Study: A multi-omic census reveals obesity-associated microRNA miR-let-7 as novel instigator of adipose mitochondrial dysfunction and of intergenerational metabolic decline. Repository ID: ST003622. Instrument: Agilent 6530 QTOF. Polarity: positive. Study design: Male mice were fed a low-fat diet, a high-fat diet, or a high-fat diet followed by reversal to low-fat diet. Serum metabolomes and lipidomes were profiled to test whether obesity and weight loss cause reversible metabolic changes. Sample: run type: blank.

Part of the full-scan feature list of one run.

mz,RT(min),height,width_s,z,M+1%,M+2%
125.000,4.78,3.4e3,2,-,-,-
1011.135,4.78,2.5e3,2,1,55,-
420.153,4.78,2.1e3,3,-,-,-
147.080,4.78,2.1e3,3,-,-,-
971.192,4.78,1.6e3,2,-,-,-
662.096,4.78,1.5e3,2,1,39,-
93.070,4.78,1.1e3,2,-,-,-
360.019,4.78,1.1e3,4,-,-,-
671.095,4.78,1.1e3,2,-,-,-
330.273,4.78,9.2e2,3,-,-,-
993.178,4.78,8.7e2,2,-,-,-
402.016,4.78,2.4e3,3,1,38,-
326.070,4.78,1.8e3,2,-,-,-
352.152,4.78,1.2e3,1,-,-,-
249.111,4.78,1.1e3,3,-,-,-
359.021,4.78,1.1e3,3,-,-,-
367.029,4.78,1.0e3,2,-,-,-
412.175,4.78,8.6e2,2,-,-,-
965.219,4.78,8.4e2,2,-,-,-
119.086,4.78,8.2e2,3,-,-,-
280.119,4.79,2.2e3,2,-,-,-
745.192,4.79,1.9e3,1,-,-,-
679.120,4.79,1.1e3,3,-,-,-
429.006,4.79,1.0e3,4,-,-,-
367.034,4.79,9.4e2,2,-,-,-
433.106,4.79,9.3e2,2,-,-,-
276.086,4.79,8.0e2,2,-,-,-
427.037,4.79,1.3e3,6,-,-,-
180.514,4.79,8.3e2,5,-,-,-
500.223,4.80,8.1e2,2,-,-,-
328.175,4.80,7.6e2,2,-,-,-
151.109,4.81,2.1e3,2,-,-,-
527.164,4.81,1.7e3,1,-,-,-
172.133,4.81,1.2e3,5,-,-,-
133.100,4.81,8.7e2,3,-,-,-
285.128,4.81,7.6e2,2,-,-,-
255.122,4.82,1.8e3,3,-,-,-
445.287,4.82,1.6e3,2,-,-,-
455.168,4.82,1.4e3,2,-,-,-
169.122,4.82,1.4e3,5,-,-,-
